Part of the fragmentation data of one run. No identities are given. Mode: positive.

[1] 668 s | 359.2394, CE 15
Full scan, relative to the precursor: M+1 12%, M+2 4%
(135.9110) 7 / (205.8839) 8 / (206.1551) 6 / (255.1479) 12 / (258.1653) 6 /
(304.1739) 7 / (310.0058) 7 / (326.3985) 7 / (337.2022) 7 / (359.2402) 100

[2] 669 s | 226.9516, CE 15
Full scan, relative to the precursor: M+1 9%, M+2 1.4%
(115.0514) 48 / (145.0748) 45 / (148.0859) 100 / (163.8289) 64 / (171.0571) 58 /
(174.1036) 73 / (183.0647) 42 / (187.1110) 45 / (202.1236) 45 / (214.1333) 70

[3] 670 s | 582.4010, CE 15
(174.9380) 13 / (311.2848) 6 / (312.7074) 7 / (316.8271) 6 / (364.9253) 5 /
(426.3001) 5 / (537.2351) 6 / (538.4050) 6 / (568.3771) 12 / (582.4040) 100

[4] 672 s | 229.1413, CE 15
(104.0507) 67 / (127.9930) 58 / (128.9493) 60 / (132.0878) 81 / (132.9574) 76 /
(133.0665) 67 / (149.0928) 74 / (166.0961) 100 / (173.1521) 60 / (229.1432) 84

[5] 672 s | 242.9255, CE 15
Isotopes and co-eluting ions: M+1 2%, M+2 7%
(124.0824) 45 / (124.0867) 62 / (124.0918) 61 / (155.9623) 100 / (171.1043) 36 /
(178.2239) 76 / (186.0979) 71 / (186.1306) 76 / (211.9930) 42 / (228.1131) 60

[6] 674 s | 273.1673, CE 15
(109.0523) 15 / (149.0686) 37 / (151.0605) 23 / (174.0551) 21 / (201.1811) 15 /
(202.1589) 22 / (206.0697) 15 / (215.0861) 29 / (216.1124) 26 / (273.1678) 100

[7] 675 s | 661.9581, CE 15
(307.8346) 51 / (370.8831) 85 / (388.8551) 54 / (400.9503) 82 / (405.2241) 56 /
(460.6896) 51 / (461.2198) 49 / (490.3571) 51 / (527.2169) 100 / (621.4170) 97

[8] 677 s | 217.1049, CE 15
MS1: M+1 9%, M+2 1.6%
(103.9637) 56 / (106.0637) 75 / (120.8677) 46 / (133.0768) 95 / (145.9212) 51 /
(157.0231) 56 / (164.1325) 63 / (171.0971) 54 / (206.1681) 46 / (217.1041) 100

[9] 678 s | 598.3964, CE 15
(122.9252) 23 / (124.9225) 19 / (242.9263) 14 / (430.1815) 18 / (482.5907) 16 /
(537.3820) 15 / (543.4329) 15 / (564.7686) 18 / (587.6091) 16 / (598.3973) 100

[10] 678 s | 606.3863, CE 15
(112.8954) 65 / (191.0013) 55 / (223.1788) 47 / (228.0221) 61 / (258.8219) 100 /
(276.9909) 49 / (387.1328) 63 / (442.2588) 51 / (548.6882) 65 / (571.2724) 53

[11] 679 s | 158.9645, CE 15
(107.0593) 100 / (143.0702) 92 / (143.0755) 67

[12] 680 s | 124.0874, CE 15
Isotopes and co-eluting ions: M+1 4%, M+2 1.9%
(102.9344) 14 / (114.1353) 14 / (115.0435) 10 / (116.1226) 21 / (118.8616) 16 /
(118.9984) 17 / (120.0803) 11 / (124.0887) 100

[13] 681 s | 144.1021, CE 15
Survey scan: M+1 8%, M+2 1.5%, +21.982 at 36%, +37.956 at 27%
(103.9533) 21 / (105.9556) 27 / (142.1892) 29 / (144.1038) 100

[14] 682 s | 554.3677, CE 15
(154.9687) 64 / (158.9674) 100 / (201.8678) 47 / (226.9492) 34 / (284.2713) 43 /
(287.8391) 46 / (416.2014) 47 / (469.2521) 64 / (511.3451) 44 / (518.0015) 81

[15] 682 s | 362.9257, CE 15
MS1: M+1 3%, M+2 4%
(121.9487) 47 / (180.9565) 58 / (205.1678) 55 / (217.1421) 52 / (237.0759) 61 /
(238.1045) 61 / (257.1190) 74 / (265.1461) 52 / (305.2067) 84 / (324.1920) 100

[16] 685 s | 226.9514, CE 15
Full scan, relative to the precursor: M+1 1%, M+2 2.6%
(117.0678) 56 / (122.0868) 51 / (131.0471) 90 / (158.0975) 51 / (170.0710) 77 /
(184.0964) 100 / (184.1693) 67 / (185.1208) 77 / (211.1164) 92 / (213.1127) 69

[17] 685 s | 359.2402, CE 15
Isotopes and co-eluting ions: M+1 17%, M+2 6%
(158.9626) 5 / (162.0488) 4 / (174.1270) 9 / (182.0748) 4 / (193.1364) 6 /
(202.1570) 6 / (224.0305) 4 / (272.2896) 5 / (302.1739) 5 / (359.2430) 100

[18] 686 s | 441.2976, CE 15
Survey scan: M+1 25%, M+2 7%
(150.1041) 67 / (182.8896) 22 / (217.1126) 29 / (228.2665) 26 / (238.9952) 27 /
(269.2530) 51 / (360.1609) 22 / (399.2213) 27 / (411.1089) 37 / (441.2947) 100

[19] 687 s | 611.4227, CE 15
(122.9233) 10 / (221.0852) 11 / (267.0037) 11 / (268.0077) 9 / (269.9933) 8 /
(281.0526) 8 / (400.9784) 7 / (401.9786) 7 / (545.0849) 7 / (611.4231) 100

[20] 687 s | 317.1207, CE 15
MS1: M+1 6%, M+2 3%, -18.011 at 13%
(157.0860) 23 / (175.1346) 17 / (178.0806) 16 / (184.8869) 38 / (184.8914) 17 /
(217.1448) 17 / (226.2198) 24 / (234.1192) 17 / (257.2237) 26 / (317.1218) 100

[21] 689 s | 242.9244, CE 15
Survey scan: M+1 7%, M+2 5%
(124.0865) 40 / (128.0612) 79 / (148.0889) 38 / (162.1017) 42 / (176.0311) 40 /
(182.1008) 66 / (200.9704) 40 / (210.1016) 51 / (241.0249) 100 / (241.2697) 32

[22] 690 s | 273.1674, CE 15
(106.0663) 100 / (135.0914) 65 / (146.0985) 51 / (149.1088) 79 / (158.0939) 77 /
(181.0801) 95 / (186.1183) 74 / (216.1707) 65 / (221.0851) 49 / (273.1715) 60

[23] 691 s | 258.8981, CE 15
(124.0844) 33 / (133.1013) 100 / (150.1320) 46 / (153.0682) 30 / (161.1070) 48 /
(179.0545) 33 / (190.1291) 32 / (214.1600) 49 / (228.1270) 33 / (244.2095) 32

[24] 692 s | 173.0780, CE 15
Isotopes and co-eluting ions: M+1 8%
(112.0583) 35 / (113.9818) 30 / (114.0911) 28 / (117.0437) 40 / (126.0935) 36 /
(132.0808) 100 / (137.8828) 31 / (143.0726) 28 / (158.0915) 39 / (162.9445) 52

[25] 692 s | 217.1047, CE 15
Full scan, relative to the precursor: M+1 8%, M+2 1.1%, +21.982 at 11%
(105.0695) 65 / (137.1052) 83 / (143.0701) 72 / (160.0850) 72 / (163.0993) 90 /
(163.1356) 77 / (176.0870) 72 / (178.1441) 70 / (179.1215) 81 / (217.1018) 100

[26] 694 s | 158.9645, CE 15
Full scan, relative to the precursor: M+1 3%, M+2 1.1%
(115.0529) 36 / (116.0509) 38 / (118.0552) 26 / (119.0597) 38 / (123.0801) 26 /
(143.0766) 20 / (144.0809) 100

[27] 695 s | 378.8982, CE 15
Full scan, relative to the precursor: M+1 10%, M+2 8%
(119.0555) 54 / (170.9678) 88 / (194.9993) 81 / (200.8665) 54 / (227.1578) 85 /
(231.0813) 81 / (263.1215) 100 / (269.8537) 69 / (279.0919) 62

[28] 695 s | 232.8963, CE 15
(117.0582) 72 / (123.0770) 100 / (135.1040) 72 / (136.0754) 62 / (141.0724) 59 /
(149.0924) 50 / (161.0571) 59 / (178.1609) 84 / (216.1461) 56 / (221.0755) 56

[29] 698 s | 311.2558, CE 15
(150.0919) 69 / (159.0753) 46 / (196.0674) 47 / (202.7798) 34 / (214.1689) 49 /
(215.1297) 42 / (240.1340) 36 / (285.1027) 100 / (295.1277) 46 / (296.1418) 34

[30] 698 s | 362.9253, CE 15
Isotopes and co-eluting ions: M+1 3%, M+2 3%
(123.1173) 70 / (131.0848) 61 / (171.0915) 74 / (183.9156) 87 / (191.1201) 39 /
(193.9971) 66 / (209.0829) 79 / (233.1142) 100 / (336.4098) 53 / (340.1672) 42

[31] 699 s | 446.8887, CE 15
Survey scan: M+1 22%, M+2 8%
(106.9512) 100 / (200.8666) 28 / (225.7863) 25 / (242.9297) 28 / (273.1668) 48 /
(330.1953) 27 / (363.1763) 30 / (369.3039) 51 / (423.7636) 33 / (429.2455) 30

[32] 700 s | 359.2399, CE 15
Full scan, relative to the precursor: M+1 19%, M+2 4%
(136.9109) 9 / (139.1572) 11 / (229.2391) 11 / (268.3176) 11 / (271.7059) 13 /
(336.0992) 12 / (339.9081) 14 / (351.1971) 10 / (355.9990) 11 / (359.2366) 100

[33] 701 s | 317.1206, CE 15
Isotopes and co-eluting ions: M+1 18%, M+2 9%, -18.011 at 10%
(119.0866) 9 / (123.0956) 10 / (124.9980) 15 / (131.0842) 10 / (134.1797) 11 /
(160.8825) 20 / (175.1556) 28 / (259.0576) 15 / (311.7692) 9 / (317.1225) 100

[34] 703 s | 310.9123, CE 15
(144.1023) 96 / (156.0761) 38 / (172.1134) 53 / (185.1354) 51 / (187.0985) 56 /
(189.0640) 100 / (190.1053) 62 / (201.1578) 56 / (254.7554) 47 / (271.1622) 44

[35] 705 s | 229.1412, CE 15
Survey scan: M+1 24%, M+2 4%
(104.0498) 67 / (120.0017) 81 / (148.0864) 58 / (158.0729) 65 / (174.1048) 100 /
(174.1292) 88 / (188.1204) 63 / (189.1031) 65 / (189.1156) 84 / (223.1630) 74

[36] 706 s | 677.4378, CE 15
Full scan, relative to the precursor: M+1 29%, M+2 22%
(124.9257) 33 / (124.9797) 22 / (348.8349) 23 / (412.8395) 26 / (526.7552) 27 /
(550.1226) 31 / (613.0501) 32 / (622.6606) 44 / (648.2513) 30 / (677.4446) 100

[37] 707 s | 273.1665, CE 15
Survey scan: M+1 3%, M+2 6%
(136.0810) 55 / (164.1468) 48 / (217.1038) 85 / (218.1187) 35 / (219.1267) 65 /
(228.1122) 45 / (229.0973) 40 / (234.8579) 72 / (261.1153) 38 / (273.1658) 100

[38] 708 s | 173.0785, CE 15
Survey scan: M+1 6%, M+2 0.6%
(103.9938) 41 / (118.0537) 36 / (118.1083) 100 / (121.0774) 52 / (127.0532) 45 /
(128.0078) 45 / (132.9951) 30 / (140.9683) 54 / (144.0795) 33 / (150.8510) 32

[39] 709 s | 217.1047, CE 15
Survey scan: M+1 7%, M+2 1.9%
(109.0759) 32 / (115.0553) 38 / (136.0878) 29 / (138.0250) 30 / (149.1092) 24 /
(160.0763) 23 / (162.1929) 52 / (163.0872) 36 / (176.0653) 30 / (217.1032) 100

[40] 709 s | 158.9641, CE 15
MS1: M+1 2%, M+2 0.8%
(101.8715) 35 / (107.0606) 79 / (115.0537) 100 / (128.0623) 65 / (139.8951) 49 /
(143.0721) 51 / (147.0941) 60 / (156.0788) 37 / (157.0955) 58

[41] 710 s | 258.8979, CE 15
(145.0760) 50 / (145.0835) 63 / (145.0979) 76 / (161.0900) 70 / (177.1007) 43 /
(185.0705) 100 / (197.1196) 83 / (201.1126) 57 / (216.1349) 54 / (243.1684) 48

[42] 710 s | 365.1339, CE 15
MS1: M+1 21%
(129.0735) 97 / (157.1043) 70 / (160.8985) 67 / (194.9596) 58 / (207.9646) 100 /
(224.0296) 79 / (265.1293) 94 / (275.1173) 79 / (299.2110) 64 / (321.1284) 73

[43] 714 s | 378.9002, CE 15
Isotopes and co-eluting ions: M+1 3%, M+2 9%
(149.0963) 39 / (176.0264) 39 / (184.8924) 42 / (230.1622) 47 / (240.2321) 42 /
(259.9321) 68 / (289.2073) 100 / (303.1943) 76 / (320.0853) 39 / (336.1917) 68

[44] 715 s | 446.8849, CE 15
(106.9476) 35 / (126.9760) 100 / (158.9675) 52 / (185.0499) 43 / (194.0826) 30 /
(313.8305) 23 / (329.1295) 37 / (389.2174) 32 / (389.2799) 25 / (445.3604) 25

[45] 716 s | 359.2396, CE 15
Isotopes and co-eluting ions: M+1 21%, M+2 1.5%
(125.0090) 10 / (163.1835) 10 / (228.8643) 9 / (252.3013) 12 / (270.7955) 12 /
(296.0421) 9 / (327.9533) 10 / (327.9677) 10 / (333.1133) 21 / (359.2406) 100

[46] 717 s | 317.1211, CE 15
(132.9633) 42 / (154.9703) 69 / (211.1138) 55 / (218.0835) 46 / (218.1363) 39 /
(222.0298) 76 / (233.1118) 67 / (243.1899) 44 / (274.9909) 44 / (317.1185) 100

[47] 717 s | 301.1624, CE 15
(115.0455) 71 / (120.0833) 47 / (132.1029) 73 / (159.0787) 52 / (172.1136) 47 /
(173.0967) 95 / (236.7888) 40 / (286.1854) 100 / (296.0106) 64 / (301.1606) 88

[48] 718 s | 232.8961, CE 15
(118.0657) 72 / (132.0659) 85 / (149.1190) 70 / (158.0999) 61 / (160.1132) 61 /
(161.0935) 61 / (177.1028) 85 / (189.1109) 64 / (191.1585) 100 / (208.1376) 70

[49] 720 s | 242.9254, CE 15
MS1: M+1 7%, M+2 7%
(109.9371) 98 / (110.0713) 69 / (129.9589) 90 / (134.9998) 63 / (158.0463) 75 /
(168.0350) 60 / (188.0701) 65 / (196.0923) 100 / (212.9483) 69 / (216.0875) 71

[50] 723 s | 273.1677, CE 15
(117.0727) 29 / (134.0894) 28 / (139.0571) 47 / (147.1085) 28 / (157.0744) 36 /
(172.0849) 28 / (176.1198) 25 / (180.0778) 41 / (233.1991) 28 / (273.1675) 100

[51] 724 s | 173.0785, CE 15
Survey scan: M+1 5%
(117.0564) 33 / (120.1047) 100 / (127.0864) 30 / (144.0814) 64 / (146.0767) 23 /
(148.8210) 29 / (158.0944) 24 / (160.2073) 23 / (162.7962) 31 / (162.8675) 24

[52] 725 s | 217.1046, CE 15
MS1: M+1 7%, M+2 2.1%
(125.0822) 41 / (128.0600) 35 / (145.0902) 44 / (147.0715) 35 / (147.0992) 25 /
(149.0883) 100 / (158.0620) 33 / (160.1105) 63 / (173.1071) 33 / (202.1566) 38

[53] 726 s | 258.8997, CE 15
(107.0640) 52 / (108.0682) 55 / (136.0888) 62 / (146.0966) 50 / (159.0914) 75 /
(172.0964) 58 / (174.0810) 55 / (202.1172) 100 / (216.1801) 73 / (223.1114) 58

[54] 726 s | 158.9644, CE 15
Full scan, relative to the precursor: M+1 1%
(117.0453) 100 / (120.0570) 89 / (131.0736) 71 / (146.0738) 47 / (146.1008) 82

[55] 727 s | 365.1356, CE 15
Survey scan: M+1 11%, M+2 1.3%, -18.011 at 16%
(133.0768) 100 / (198.1253) 61 / (237.9708) 41 / (238.9764) 33 / (308.1462) 83 /
(326.9640) 41 / (352.3956) 67 / (365.1328) 48

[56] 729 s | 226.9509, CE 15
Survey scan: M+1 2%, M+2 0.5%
(121.0456) 45 / (142.0891) 50 / (144.8626) 51 / (146.0825) 100 / (146.0949) 59 /
(172.1154) 90 / (174.1005) 68 / (184.1738) 64 / (190.1008) 74 / (215.1306) 88

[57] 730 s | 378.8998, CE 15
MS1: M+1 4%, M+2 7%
(130.0022) 78 / (145.0639) 33 / (226.9539) 70 / (233.2016) 46 / (237.8945) 41 /
(238.7420) 57 / (242.8036) 43 / (254.1627) 100 / (265.0861) 67 / (366.2737) 61

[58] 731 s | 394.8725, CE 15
(145.1032) 39 / (159.0666) 55 / (174.0728) 43 / (177.0762) 35 / (184.8923) 100 /
(192.0237) 49 / (237.9695) 35 / (303.2246) 39 / (357.1481) 100 / (378.2037) 37

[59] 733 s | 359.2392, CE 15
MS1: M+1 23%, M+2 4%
(189.8139) 12 / (204.9492) 10 / (209.7977) 11 / (221.2482) 11 / (233.0746) 16 /
(234.2154) 11 / (347.4203) 10 / (356.2246) 11 / (356.2486) 12 / (359.2407) 100

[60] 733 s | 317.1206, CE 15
(123.0951) 16 / (169.2172) 50 / (174.9958) 24 / (189.9819) 20 / (218.0847) 16 /
(218.1870) 15 / (232.2021) 19 / (236.9389) 15 / (275.1527) 32 / (317.1234) 100

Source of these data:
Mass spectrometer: Waters SYNAPT G2-S
